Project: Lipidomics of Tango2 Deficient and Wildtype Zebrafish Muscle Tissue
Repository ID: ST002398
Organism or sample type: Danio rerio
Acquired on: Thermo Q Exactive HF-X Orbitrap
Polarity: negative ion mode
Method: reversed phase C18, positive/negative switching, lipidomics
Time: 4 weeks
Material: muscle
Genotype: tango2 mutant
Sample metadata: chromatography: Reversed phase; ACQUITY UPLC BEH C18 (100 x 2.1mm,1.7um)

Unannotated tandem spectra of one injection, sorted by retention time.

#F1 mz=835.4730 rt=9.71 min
Peak m/z | Height
--- | ---
60.926 | 31
60.929 | 43
73.957 | 22
76.106 | 20
78.958 | 94
99.137 | 20
152.996 | 53
179.892 | 26
180.131 | 24
241.218 | 100
263.950 | 23
288.292 | 93
336.711 | 21
490.139 | 25
523.138 | 22
642.408 | 23
701.641 | 27
701.769 | 31
738.139 | 24

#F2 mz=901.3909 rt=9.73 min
Peak m/z | Height
--- | ---
120.042 | 20
152.995 | 45
186.865 | 38
241.219 | 95
242.893 | 100
260.903 | 55
288.294 | 45
301.705 | 78
485.116 | 71
532.186 | 32
661.087 | 25
702.133 | 30
706.179 | 25
751.276 | 35
756.406 | 80

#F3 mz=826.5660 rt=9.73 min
Peak m/z | Height
--- | ---
60.930 | 56
60.933 | 19
78.958 | 25
241.217 | 39
242.221 | 25
255.233 | 21
277.216 | 47
279.233 | 75
281.248 | 32
288.293 | 100
289.298 | 57
301.709 | 38
303.233 | 48
701.981 | 26

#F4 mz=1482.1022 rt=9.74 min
Peak m/z | Height
--- | ---
121.123 | 3
152.996 | 12
241.218 | 42
287.286 | 6
288.293 | 100
709.785 | 11
740.542 | 23

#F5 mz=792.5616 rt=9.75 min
Peak m/z | Height
--- | ---
60.930 | 13
78.958 | 14
152.995 | 24
177.014 | 4
227.033 | 7
241.218 | 41
251.051 | 14
255.233 | 11
256.237 | 7
281.249 | 6
288.293 | 100
289.294 | 4
290.908 | 4
303.235 | 5
335.190 | 4
351.170 | 4
453.981 | 4
659.356 | 5
701.388 | 9
740.550 | 14

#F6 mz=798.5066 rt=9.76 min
Peak m/z | Height
--- | ---
60.929 | 4
60.932 | 12
78.958 | 8
103.924 | 5
152.995 | 18
160.842 | 5
241.217 | 41
265.273 | 5
288.293 | 100
555.026 | 5
702.012 | 9
740.544 | 12

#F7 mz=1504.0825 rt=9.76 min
Peak m/z | Height
--- | ---
152.995 | 9
166.564 | 4
181.634 | 3
182.255 | 4
211.314 | 4
241.217 | 33
256.611 | 4
284.693 | 3
288.293 | 100
289.295 | 4
293.967 | 3
302.811 | 4
709.443 | 7
740.545 | 29
970.694 | 4
1069.184 | 4
1190.141 | 4

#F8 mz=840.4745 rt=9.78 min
Peak m/z | Height
--- | ---
60.929 | 37
60.932 | 42
78.958 | 100
82.050 | 20
115.919 | 23
155.931 | 23
241.218 | 47
242.935 | 24
250.942 | 21
281.251 | 40
298.963 | 23
327.234 | 28
329.247 | 28
496.123 | 24
523.169 | 28
570.249 | 25
702.139 | 33

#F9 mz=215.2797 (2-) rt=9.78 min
Peak m/z | Height
--- | ---
59.013 | 6
59.960 | 4
60.577 | 8
61.384 | 4
108.234 | 5
116.995 | 7
122.893 | 6
125.872 | 100
126.881 | 5
128.995 | 17
147.006 | 5
153.128 | 10
157.863 | 30
159.042 | 8
166.992 | 29
167.008 | 6
175.001 | 6
182.860 | 61
194.987 | 49
195.007 | 13
197.118 | 6
219.106 | 13

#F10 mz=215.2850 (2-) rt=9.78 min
Peak m/z | Height
--- | ---
57.774 | 4
60.576 | 9
116.995 | 8
122.894 | 6
125.872 | 100
126.881 | 6
128.995 | 12
131.932 | 4
137.650 | 4
153.128 | 6
157.863 | 32
159.043 | 6
166.993 | 29
167.011 | 5
171.103 | 5
175.001 | 5
182.859 | 59
194.988 | 45
195.006 | 10
197.118 | 7
219.075 | 14
219.101 | 7

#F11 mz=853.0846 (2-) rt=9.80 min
Peak m/z | Height
--- | ---
168.041 | 2
245.847 | 1
255.233 | 18
256.234 | 3
279.229 | 2
281.250 | 6
303.233 | 7
304.236 | 2
329.250 | 7
701.635 | 2
792.555 | 4
793.558 | 3
853.090 | 100
1607.961 | 1

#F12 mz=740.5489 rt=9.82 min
Peak m/z | Height
--- | ---
60.930 | 5
78.958 | 4
152.995 | 8
241.218 | 39
288.293 | 100
740.551 | 12

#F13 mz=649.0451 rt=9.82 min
Peak m/z | Height
--- | ---
60.930 | 3
213.014 | 3
347.009 | 2
367.023 | 2
387.029 | 2
435.023 | 18
476.259 | 1
486.871 | 2
580.046 | 2
649.046 | 100

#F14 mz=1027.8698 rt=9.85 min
Peak m/z | Height
--- | ---
138.930 | 53
271.263 | 47
699.609 | 100
702.179 | 71

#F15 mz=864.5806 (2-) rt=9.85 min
Peak m/z | Height
--- | ---
120.783 | 51
269.246 | 91
435.022 | 71
436.021 | 100
590.403 | 45
674.133 | 44
702.130 | 54
735.728 | 40
886.189 | 46

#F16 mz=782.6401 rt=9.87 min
Peak m/z | Height
--- | ---
60.929 | 5
60.932 | 6
62.034 | 3
66.945 | 3
78.958 | 100
168.043 | 89
455.138 | 3
701.344 | 4
722.619 | 61

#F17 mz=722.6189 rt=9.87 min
Peak m/z | Height
--- | ---
78.958 | 100
168.043 | 74
722.618 | 35

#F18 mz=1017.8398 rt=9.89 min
Peak m/z | Height
--- | ---
99.900 | 84
103.101 | 75
175.224 | 84
247.223 | 80
565.651 | 83
579.345 | 87
876.157 | 100
980.478 | 97

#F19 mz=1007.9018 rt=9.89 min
Peak m/z | Height
--- | ---
152.070 | 48
260.707 | 68
378.232 | 52
569.660 | 50
703.486 | 100
703.607 | 56
716.450 | 52

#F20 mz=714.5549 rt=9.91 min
Peak m/z | Height
--- | ---
59.013 | 100
60.887 | 9
71.013 | 34
89.023 | 84
101.024 | 35
113.023 | 21
119.034 | 27
179.057 | 4
215.165 | 53
215.190 | 10
253.218 | 4
253.253 | 5
280.265 | 6
296.255 | 6
381.248 | 4
534.490 | 21
650.045 | 4

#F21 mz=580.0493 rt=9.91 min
Peak m/z | Height
--- | ---
219.001 | 4
341.259 | 1
367.035 | 9
491.046 | 1
540.035 | 1
559.037 | 2
560.044 | 2
561.526 | 2
580.050 | 100

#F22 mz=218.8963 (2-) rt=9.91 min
Peak m/z | Height
--- | ---
50.616 | 9
60.581 | 16
62.445 | 9
89.272 | 9
101.177 | 10
132.990 | 19
154.993 | 14
159.894 | 17
160.842 | 17
170.988 | 39
174.990 | 100
175.038 | 30
175.566 | 11
178.992 | 59
179.010 | 9
188.616 | 11
190.993 | 34
198.981 | 52
199.000 | 80
199.019 | 14
210.529 | 10
215.697 | 10

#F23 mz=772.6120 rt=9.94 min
Peak m/z | Height
--- | ---
60.931 | 21
73.975 | 7
78.958 | 100
106.992 | 6
168.043 | 83
301.220 | 7
513.833 | 7
701.823 | 7
701.955 | 12
722.621 | 64

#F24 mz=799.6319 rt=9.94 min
Peak m/z | Height
--- | ---
60.927 | 5
61.987 | 100
78.958 | 5
96.959 | 12
97.011 | 7
168.043 | 4
701.950 | 3
722.624 | 5

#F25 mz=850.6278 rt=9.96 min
Peak m/z | Height
--- | ---
60.931 | 15
78.958 | 14
112.985 | 100
168.043 | 5
173.811 | 5
230.192 | 5
255.234 | 55
283.244 | 9
327.234 | 22
701.403 | 11

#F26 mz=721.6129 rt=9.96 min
Peak m/z | Height
--- | ---
78.958 | 100
168.043 | 84
301.218 | 6
302.221 | 6
721.613 | 26

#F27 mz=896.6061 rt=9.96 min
Peak m/z | Height
--- | ---
78.958 | 6
100.932 | 16
115.920 | 27
130.983 | 4
158.976 | 12
168.042 | 6
224.070 | 5
279.233 | 100
349.275 | 41
701.823 | 6

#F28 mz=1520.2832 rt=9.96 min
Peak m/z | Height
--- | ---
113.834 | 5
135.684 | 5
168.043 | 51
252.275 | 6
318.974 | 5
330.378 | 5
547.882 | 5
709.853 | 16
722.620 | 100

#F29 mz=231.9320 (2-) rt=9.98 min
Peak m/z | Height
--- | ---
84.938 | 23
85.946 | 8
99.925 | 87
100.933 | 33
113.941 | 10
115.920 | 64
116.928 | 46
127.870 | 7
128.928 | 5
129.936 | 32
141.936 | 8
142.944 | 32
143.951 | 50
144.923 | 26
147.946 | 14
157.930 | 12
158.939 | 4
175.941 | 100
186.934 | 51
187.942 | 61
218.659 | 12
218.925 | 12

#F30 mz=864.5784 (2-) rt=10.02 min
Peak m/z | Height
--- | ---
269.246 | 100
327.230 | 82
435.019 | 38
436.025 | 35
701.654 | 39
804.558 | 35

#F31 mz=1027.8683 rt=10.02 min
Peak m/z | Height
--- | ---
203.999 | 43
297.921 | 37
299.262 | 43
301.710 | 100
699.603 | 58
710.699 | 80

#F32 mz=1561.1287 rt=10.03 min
Peak m/z | Height
--- | ---
124.175 | 4
246.281 | 5
255.205 | 7
255.233 | 84
256.235 | 18
263.322 | 5
279.233 | 100
280.236 | 28
407.588 | 5
443.803 | 5
702.133 | 9
711.430 | 5
742.546 | 20
743.547 | 17
780.060 | 6
1020.261 | 6

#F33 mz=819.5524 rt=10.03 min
Peak m/z | Height
--- | ---
60.927 | 5
61.987 | 100
255.235 | 3
279.234 | 6
280.238 | 4
281.250 | 6
702.018 | 4

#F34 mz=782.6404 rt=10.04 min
Peak m/z | Height
--- | ---
60.930 | 12
60.933 | 10
78.958 | 100
168.043 | 76
218.149 | 5
250.835 | 6
301.706 | 9
349.277 | 11
701.206 | 9
722.620 | 54

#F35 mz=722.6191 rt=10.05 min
Peak m/z | Height
--- | ---
60.932 | 6
78.958 | 100
168.043 | 79
301.706 | 4
701.228 | 3
722.618 | 45

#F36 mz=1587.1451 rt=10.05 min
Peak m/z | Height
--- | ---
111.741 | 5
255.233 | 27
279.202 | 7
279.233 | 100
280.236 | 25
281.249 | 38
282.251 | 9
301.708 | 12
429.554 | 4
441.528 | 5
701.763 | 7
742.546 | 9
743.553 | 8
768.566 | 9
769.568 | 9
943.704 | 5
1026.416 | 6
1495.560 | 6

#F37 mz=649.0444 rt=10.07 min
Peak m/z | Height
--- | ---
60.937 | 3
60.940 | 2
170.900 | 1
213.015 | 3
269.750 | 1
301.709 | 5
308.090 | 1
367.019 | 3
387.025 | 2
434.033 | 1
435.023 | 18
462.517 | 2
568.173 | 1
580.044 | 3
591.573 | 5
629.037 | 3
631.600 | 2
649.047 | 100

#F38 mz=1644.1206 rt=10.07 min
Peak m/z | Height
--- | ---
138.885 | 12
152.995 | 27
241.012 | 72
283.265 | 100
284.268 | 22
303.231 | 26
304.234 | 15
363.098 | 14
419.255 | 15
432.642 | 16
581.309 | 18
702.390 | 18
885.555 | 59
886.565 | 66
945.601 | 15
1018.765 | 14

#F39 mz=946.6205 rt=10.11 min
Peak m/z | Height
--- | ---
78.958 | 8
196.226 | 7
215.149 | 11
215.174 | 100
285.259 | 12
329.249 | 45
349.275 | 51
464.750 | 9
574.353 | 9
631.730 | 8

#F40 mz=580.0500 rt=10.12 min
Peak m/z | Height
--- | ---
161.208 | 1
215.159 | 12
334.232 | 1
367.035 | 8
418.448 | 1
491.047 | 1
511.040 | 1
559.037 | 2
560.043 | 2
580.050 | 100

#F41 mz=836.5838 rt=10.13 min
Peak m/z | Height
--- | ---
59.013 | 10
60.932 | 18
64.055 | 10
78.958 | 23
188.939 | 12
229.197 | 10
248.089 | 9
283.243 | 46
301.706 | 29
327.233 | 100
332.206 | 11
370.067 | 11
448.323 | 11
463.696 | 11
466.332 | 38
702.441 | 21
776.564 | 20

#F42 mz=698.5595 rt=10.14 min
Peak m/z | Height
--- | ---
59.013 | 100
60.929 | 16
71.013 | 46
85.029 | 11
89.023 | 100
90.912 | 6
101.024 | 50
113.024 | 29
115.849 | 5
119.034 | 39
149.045 | 5
171.046 | 5
214.839 | 5
237.223 | 19
255.234 | 10
280.264 | 29
536.504 | 37

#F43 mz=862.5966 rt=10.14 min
Peak m/z | Height
--- | ---
60.935 | 42
60.938 | 89
213.015 | 100
274.338 | 56
435.022 | 63
701.815 | 91
701.935 | 59

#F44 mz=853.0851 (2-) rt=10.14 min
Peak m/z | Height
--- | ---
168.043 | 13
203.180 | 5
224.068 | 9
255.205 | 6
255.233 | 100
256.234 | 12
257.226 | 11
283.233 | 4
283.265 | 65
284.265 | 12
285.257 | 13
301.218 | 75
301.660 | 10
302.219 | 14
329.250 | 43
330.251 | 7
508.342 | 8
701.849 | 7
792.556 | 43
793.558 | 21
853.093 | 44
1387.677 | 4

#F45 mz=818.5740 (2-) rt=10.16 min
Peak m/z | Height
--- | ---
168.042 | 6
224.069 | 6
255.233 | 8
279.234 | 5
281.249 | 100
285.259 | 9
301.218 | 7
309.282 | 7
329.249 | 32
355.264 | 5
818.577 | 9

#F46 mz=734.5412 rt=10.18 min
Peak m/z | Height
--- | ---
60.922 | 30
60.932 | 57
78.958 | 44
82.941 | 28
126.938 | 34
238.265 | 34
255.235 | 34
301.217 | 100
326.729 | 36
423.362 | 35
701.228 | 63

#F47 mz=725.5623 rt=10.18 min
Peak m/z | Height
--- | ---
60.933 | 3
78.958 | 100
168.043 | 74
725.562 | 36

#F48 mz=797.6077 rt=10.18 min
Peak m/z | Height
--- | ---
60.932 | 10
78.958 | 6
85.955 | 3
112.984 | 3
152.995 | 4
161.099 | 3
241.217 | 48
283.266 | 4
288.293 | 100
303.232 | 5
314.685 | 3
374.969 | 4
394.064 | 4
494.802 | 4
729.539 | 4
738.395 | 3

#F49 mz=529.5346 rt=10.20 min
Peak m/z | Height
--- | ---
223.207 | 29
239.238 | 4
240.234 | 20
241.217 | 14
244.267 | 27
266.250 | 100
270.283 | 17
273.293 | 6
275.309 | 3
282.245 | 14
481.513 | 11
497.508 | 7
499.525 | 11
529.534 | 35

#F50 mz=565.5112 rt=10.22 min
Peak m/z | Height
--- | ---
60.931 | 100
60.934 | 71
178.136 | 47
346.221 | 45

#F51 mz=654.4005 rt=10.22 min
Peak m/z | Height
--- | ---
60.932 | 4
103.919 | 13
125.873 | 59
133.909 | 3
141.868 | 24
142.875 | 100
147.926 | 5
149.905 | 10
157.863 | 9
159.878 | 5
175.921 | 11
301.710 | 4
372.139 | 5
373.147 | 8
377.144 | 8
618.418 | 4
654.399 | 25

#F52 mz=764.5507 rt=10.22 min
Peak m/z | Height
--- | ---
60.929 | 6
78.958 | 9
168.042 | 3
222.272 | 3
227.202 | 3
241.217 | 100
255.233 | 74
269.248 | 3
281.250 | 11
301.219 | 3
303.233 | 15
702.875 | 4
704.522 | 5

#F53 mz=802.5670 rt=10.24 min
Peak m/z | Height
--- | ---
60.933 | 13
61.987 | 11
78.958 | 11
149.070 | 5
169.840 | 5
253.218 | 31
255.233 | 57
279.234 | 100
281.249 | 48
283.243 | 11
295.266 | 22
327.234 | 15
594.505 | 5
742.541 | 11

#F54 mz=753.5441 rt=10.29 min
Peak m/z | Height
--- | ---
78.958 | 31
96.969 | 3
152.995 | 53
217.950 | 17
241.218 | 100
288.294 | 38
377.210 | 16
395.222 | 11
592.570 | 3
666.508 | 11

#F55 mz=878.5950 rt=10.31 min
Peak m/z | Height
--- | ---
78.958 | 44
93.025 | 15
152.996 | 34
281.249 | 100
283.265 | 32
327.233 | 39
329.249 | 53
702.184 | 34

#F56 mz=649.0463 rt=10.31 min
Peak m/z | Height
--- | ---
60.929 | 4
73.028 | 1
132.983 | 1
213.014 | 2
251.117 | 1
327.006 | 1
347.014 | 2
367.018 | 2
387.026 | 2
435.024 | 19
580.047 | 3
603.604 | 2
629.039 | 3
633.915 | 2
649.047 | 100

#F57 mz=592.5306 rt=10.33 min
Peak m/z | Height
--- | ---
60.932 | 14
60.935 | 7
61.903 | 6
61.987 | 100
200.197 | 7
256.011 | 6
275.045 | 6
287.075 | 6
337.195 | 6

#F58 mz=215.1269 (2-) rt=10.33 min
Peak m/z | Height
--- | ---
50.868 | 6
60.579 | 12
78.918 | 7
109.177 | 6
116.995 | 14
125.872 | 100
128.995 | 26
153.128 | 12
157.863 | 23
159.042 | 14
164.995 | 10
166.993 | 46
167.008 | 9
171.102 | 8
174.999 | 8
182.859 | 90
194.988 | 88
195.007 | 20
197.118 | 11
215.129 | 24
219.086 | 12
219.110 | 16

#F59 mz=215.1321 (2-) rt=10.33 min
Peak m/z | Height
--- | ---
60.578 | 7
72.417 | 6
114.439 | 6
116.995 | 10
125.872 | 100
128.995 | 19
141.404 | 6
153.128 | 11
155.011 | 7
157.863 | 23
159.042 | 14
166.992 | 47
167.010 | 10
175.001 | 10
182.859 | 83
194.987 | 77
195.007 | 19
197.119 | 10
215.129 | 32
219.073 | 10
219.098 | 19
224.016 | 6

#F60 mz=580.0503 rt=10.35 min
Peak m/z | Height
--- | ---
60.932 | 2
60.935 | 1
159.187 | 1
222.885 | 1
322.986 | 1
367.036 | 9
404.375 | 1
491.044 | 1
559.039 | 1
560.042 | 2
580.051 | 100

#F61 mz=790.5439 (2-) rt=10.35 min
Peak m/z | Height
--- | ---
60.933 | 11
64.140 | 5
78.958 | 13
115.332 | 5
140.011 | 8
168.043 | 6
196.038 | 6
224.070 | 5
241.218 | 17
253.216 | 6
255.234 | 71
267.234 | 100
281.249 | 93
285.259 | 14
301.217 | 7
309.280 | 7
329.249 | 37
499.950 | 5
608.334 | 5
702.605 | 6
702.724 | 5
730.539 | 8

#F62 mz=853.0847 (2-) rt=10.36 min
Peak m/z | Height
--- | ---
168.042 | 2
177.115 | 1
255.233 | 13
256.235 | 2
279.231 | 1
281.246 | 1
283.262 | 2
285.256 | 2
301.215 | 3
301.655 | 2
329.249 | 10
480.301 | 2
702.862 | 3
792.557 | 5
793.564 | 2
853.089 | 100

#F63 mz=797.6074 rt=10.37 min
Peak m/z | Height
--- | ---
137.047 | 3
157.813 | 3
167.057 | 4
168.043 | 4
218.984 | 6
219.009 | 9
221.838 | 3
224.069 | 3
241.218 | 43
288.293 | 100
466.291 | 4
737.580 | 8
